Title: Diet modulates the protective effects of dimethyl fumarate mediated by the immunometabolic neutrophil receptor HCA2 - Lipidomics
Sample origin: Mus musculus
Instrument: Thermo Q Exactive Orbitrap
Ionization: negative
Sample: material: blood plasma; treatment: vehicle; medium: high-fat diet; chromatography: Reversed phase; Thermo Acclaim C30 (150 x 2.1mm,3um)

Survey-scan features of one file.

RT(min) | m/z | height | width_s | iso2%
16.29 | 1036.587 | 4.4e4 | 13 | -
16.29 | 1172.564 | 3.3e4 | 11 | -
16.32 | 874.703 | 7.9e5 | 10 | 16
16.32 | 756.595 | 2.7e5 | 14 | -
16.32 | 678.608 | 2.4e5 | 10 | 12
16.32 | 693.550 | 1.4e5 | 10 | -
16.32 | 924.676 | 9.3e4 | 12 | -
16.32 | 891.693 | 9.1e4 | 10 | -
16.32 | 695.598 | 8.4e4 | 10 | -
16.35 | 824.582 | 5.3e4 | 17 | -
16.38 | 990.683 | 7.0e4 | 22 | -
16.38 | 1510.942 | 5.6e4 | 12 | -
16.40 | 1126.660 | 3.3e4 | 17 | -
16.43 | 922.695 | 3.8e5 | 22 | 13
16.43 | 784.627 | 2.0e5 | 13 | 17
16.43 | 820.649 | 1.2e5 | 22 | -
16.43 | 778.580 | 5.4e4 | 18 | -
16.43 | 1058.671 | 4.5e4 | 17 | -
16.43 | 311.202 | 4.0e4 | 79 | -
16.43 | 852.616 | 3.9e4 | 11 | -
16.45 | 806.610 | 7.0e5 | 13 | -
16.45 | 520.912 | 3.3e5 | 83 | -
16.45 | 656.888 | 2.7e5 | 37 | -
16.45 | 724.876 | 2.1e5 | 39 | -
16.45 | 874.599 | 1.5e5 | 10 | -
16.45 | 670.904 | 1.2e5 | 40 | -
16.45 | 942.587 | 9.1e4 | 10 | -
16.45 | 578.871 | 8.4e4 | 32 | -
16.45 | 806.879 | 7.7e4 | 34 | -
16.45 | 510.883 | 6.9e4 | 70 | -
16.45 | 1010.575 | 6.8e4 | 10 | -
16.45 | 714.846 | 6.6e4 | 37 | -
16.45 | 1078.562 | 5.4e4 | 10 | -
16.45 | 605.890 | 5.2e4 | 34 | -
16.45 | 466.940 | 5.2e4 | 79 | -
16.45 | 996.748 | 5.0e4 | 11 | -
16.45 | 537.902 | 4.1e4 | 35 | -
16.45 | 1146.549 | 3.9e4 | 8 | -
16.45 | 632.927 | 3.6e4 | 61 | -
16.45 | 700.914 | 3.5e4 | 29 | -
16.45 | 728.862 | 3.5e4 | 32 | -
16.45 | 660.875 | 3.1e4 | 27 | -
16.45 | 723.598 | 3.1e4 | 7 | -
16.49 | 732.595 | 1.9e5 | 13 | -
16.49 | 1018.746 | 1.7e5 | 9 | 49
16.49 | 792.864 | 1.4e5 | 35 | -
16.49 | 682.639 | 1.1e5 | 9 | -
16.49 | 972.741 | 7.7e4 | 9 | -
16.49 | 728.645 | 6.6e4 | 11 | -
16.49 | 1086.733 | 6.2e4 | 9 | -
16.49 | 848.666 | 5.5e4 | 18 | -
16.49 | 384.936 | 5.0e4 | 83 | -
16.49 | 782.836 | 4.7e4 | 32 | -
16.49 | 800.583 | 4.5e4 | 11 | -
16.49 | 673.878 | 4.0e4 | 32 | -
16.49 | 564.939 | 4.0e4 | 66 | -
16.49 | 678.642 | 3.4e4 | 9 | -
16.49 | 766.864 | 3.4e4 | 30 | -
16.52 | 834.642 | 5.9e5 | 14 | 17
16.52 | 1038.604 | 6.0e4 | 14 | -
16.52 | 1106.592 | 5.5e4 | 14 | -
16.52 | 1055.735 | 3.8e4 | 13 | -
16.52 | 1174.580 | 3.5e4 | 9 | -
16.52 | 429.152 | 3.4e4 | 77 | -
16.52 | 748.847 | 3.1e4 | 30 | -
16.54 | 588.900 | 4.0e5 | 42 | -
16.54 | 736.649 | 3.1e5 | 10 | 14
16.54 | 885.710 | 2.2e5 | 16 | -
16.54 | 808.522 | 1.9e5 | 10 | 108
16.54 | 791.539 | 1.9e5 | 10 | -
16.54 | 902.630 | 1.6e5 | 12 | -
16.54 | 774.529 | 1.5e5 | 12 | -
16.54 | 940.800 | 1.5e5 | 10 | 23
16.54 | 781.511 | 1.4e5 | 10 | -
16.54 | 534.928 | 1.3e5 | 40 | -
16.54 | 706.638 | 1.2e5 | 10 | -
16.54 | 1163.754 | 1.0e5 | 26 | -
16.54 | 774.561 | 9.1e4 | 10 | 85
16.54 | 812.516 | 7.1e4 | 10 | -
16.54 | 970.618 | 7.0e4 | 14 | -
16.54 | 769.649 | 5.7e4 | 8 | 30
16.54 | 1340.244 | 5.7e4 | 8 | -
16.54 | 728.540 | 5.5e4 | 10 | -
16.54 | 982.642 | 4.9e4 | 8 | -
16.54 | 1118.618 | 4.8e4 | 8 | -
16.54 | 390.375 | 4.6e4 | 8 | -
16.54 | 630.889 | 4.4e4 | 25 | -
16.54 | 657.891 | 4.1e4 | 24 | -
16.54 | 752.907 | 3.9e4 | 27 | -
16.54 | 850.822 | 3.7e4 | 27 | -
16.54 | 716.844 | 3.6e4 | 29 | -
16.54 | 1121.766 | 3.4e4 | 15 | -
16.54 | 701.103 | 3.4e4 | 32 | -
16.54 | 741.867 | 3.2e4 | 30 | -
16.57 | 826.680 | 5.3e5 | 12 | 16
16.57 | 872.681 | 4.3e5 | 25 | -
16.57 | 826.598 | 2.5e5 | 12 | -
16.57 | 894.586 | 1.3e5 | 12 | -
16.57 | 962.573 | 1.3e5 | 12 | -
16.57 | 940.672 | 1.2e5 | 12 | -
16.57 | 738.891 | 1.1e5 | 35 | -
16.57 | 900.670 | 9.6e4 | 10 | -
16.57 | 1030.561 | 9.2e4 | 12 | -
16.57 | 860.852 | 8.7e4 | 29 | -
16.57 | 646.859 | 7.8e4 | 32 | -
16.57 | 928.839 | 6.1e4 | 27 | -
16.57 | 1098.548 | 6.0e4 | 10 | -
16.57 | 874.868 | 5.8e4 | 27 | -
16.57 | 1008.660 | 5.2e4 | 8 | -
16.57 | 1166.539 | 5.1e4 | 10 | -
16.57 | 1234.523 | 4.7e4 | 8 | -
16.57 | 942.854 | 4.5e4 | 32 | -
16.57 | 864.656 | 4.4e4 | 12 | -
16.57 | 676.628 | 4.2e4 | 8 | -
16.57 | 1010.843 | 3.7e4 | 27 | -
16.57 | 1185.735 | 3.5e4 | 14 | -
16.57 | 521.915 | 3.4e4 | 62 | -
16.61 | 726.563 | 2.4e5 | 11 | -
16.61 | 889.674 | 1.1e5 | 33 | -
16.61 | 729.547 | 8.0e4 | 14 | -
16.61 | 1032.653 | 5.4e4 | 12 | -
16.65 | 847.695 | 1.5e5 | 15 | -
16.65 | 964.664 | 9.5e4 | 11 | -
16.65 | 966.678 | 4.7e4 | 14 | -
16.68 | 896.678 | 5.3e5 | 20 | -
16.68 | 898.691 | 3.2e5 | 20 | -
16.68 | 688.603 | 1.4e5 | 9 | -
16.68 | 780.590 | 1.2e5 | 9 | -
16.68 | 914.688 | 1.2e5 | 17 | -
16.71 | 1335.603 | 7.7e5 | 21 | -
16.71 | 710.632 | 6.7e5 | 10 | -
16.71 | 698.632 | 6.6e5 | 15 | 12
16.71 | 1403.591 | 5.6e5 | 24 | 27
16.71 | 876.612 | 2.5e5 | 12 | -
16.71 | 1349.620 | 2.3e5 | 22 | -
16.71 | 782.607 | 2.2e5 | 12 | -
16.71 | 862.658 | 1.6e5 | 24 | -
16.71 | 734.592 | 1.5e5 | 12 | -
16.71 | 1325.574 | 1.4e5 | 24 | -
16.71 | 782.507 | 1.2e5 | 15 | 93
16.71 | 944.597 | 1.2e5 | 12 | -
16.71 | 1213.767 | 1.0e5 | 24 | -
16.71 | 1352.591 | 9.4e4 | 24 | -
16.71 | 1217.622 | 9.0e4 | 21 | -
16.71 | 1031.732 | 8.6e4 | 9 | -
16.71 | 882.706 | 8.3e4 | 9 | -
16.71 | 1447.611 | 7.8e4 | 17 | -
16.71 | 1327.572 | 7.3e4 | 19 | -
16.71 | 1462.554 | 6.4e4 | 24 | -
16.71 | 1489.574 | 5.7e4 | 21 | -
16.77 | 2014.318 | 5.7e5 | 15 | 75
16.77 | 917.650 | 5.3e5 | 15 | 41
16.77 | 1005.621 | 5.0e5 | 13 | -
16.77 | 914.782 | 4.9e5 | 10 | -
16.77 | 2082.301 | 4.4e5 | 15 | 73
16.77 | 1009.682 | 4.0e5 | 15 | 19
16.77 | 876.680 | 3.9e5 | 17 | -
16.77 | 985.639 | 3.6e5 | 15 | 46
16.77 | 2150.287 | 3.6e5 | 15 | 74
16.77 | 1053.626 | 3.4e5 | 19 | 45
16.77 | 1145.658 | 3.4e5 | 17 | 22
16.77 | 1213.646 | 3.3e5 | 19 | 20
16.77 | 765.522 | 3.2e5 | 10 | -
16.77 | 903.720 | 2.9e5 | 15 | -
16.77 | 1281.632 | 2.8e5 | 21 | 21
16.77 | 944.669 | 2.5e5 | 15 | -
16.77 | 1080.643 | 2.5e5 | 19 | -
16.77 | 1073.608 | 2.4e5 | 13 | -
16.77 | 2626.033 | 2.3e5 | 12 | -
16.77 | 2695.021 | 2.3e5 | 13 | -
16.77 | 2558.043 | 2.1e5 | 12 | -
16.77 | 2286.261 | 1.9e5 | 13 | 57
16.77 | 293.176 | 1.8e5 | 21 | -
16.77 | 1961.348 | 1.6e5 | 15 | -
16.77 | 680.620 | 1.6e5 | 15 | -
16.77 | 1125.625 | 1.5e5 | 15 | -
16.77 | 2165.300 | 1.5e5 | 15 | -
16.77 | 971.706 | 1.4e5 | 13 | -
16.77 | 1209.583 | 1.4e5 | 13 | -
16.77 | 1277.568 | 1.4e5 | 13 | -
16.77 | 800.617 | 1.4e5 | 13 | -
16.77 | 2096.316 | 1.3e5 | 17 | -
16.77 | 1193.610 | 1.3e5 | 17 | -
16.77 | 1733.348 | 1.3e5 | 12 | -
16.77 | 2099.305 | 1.2e5 | 13 | -
16.77 | 1039.693 | 1.2e5 | 15 | -
16.77 | 2005.283 | 1.2e5 | 12 | -
16.77 | 2354.241 | 1.1e5 | 17 | -
16.77 | 2032.312 | 1.1e5 | 12 | -
16.77 | 1936.295 | 1.1e5 | 13 | -
16.77 | 867.659 | 1.1e5 | 13 | -
16.77 | 1420.579 | 1.0e5 | 22 | -
16.77 | 1057.635 | 1.0e5 | 15 | -
16.77 | 1800.325 | 1.0e5 | 12 | -
16.77 | 2300.267 | 9.0e4 | 16 | -
16.77 | 1243.652 | 8.7e4 | 17 | -
16.77 | 1825.369 | 8.6e4 | 12 | -
16.77 | 750.540 | 8.6e4 | 9 | -
16.77 | 2557.056 | 8.0e4 | 12 | -
16.77 | 1175.860 | 7.9e4 | 16 | -
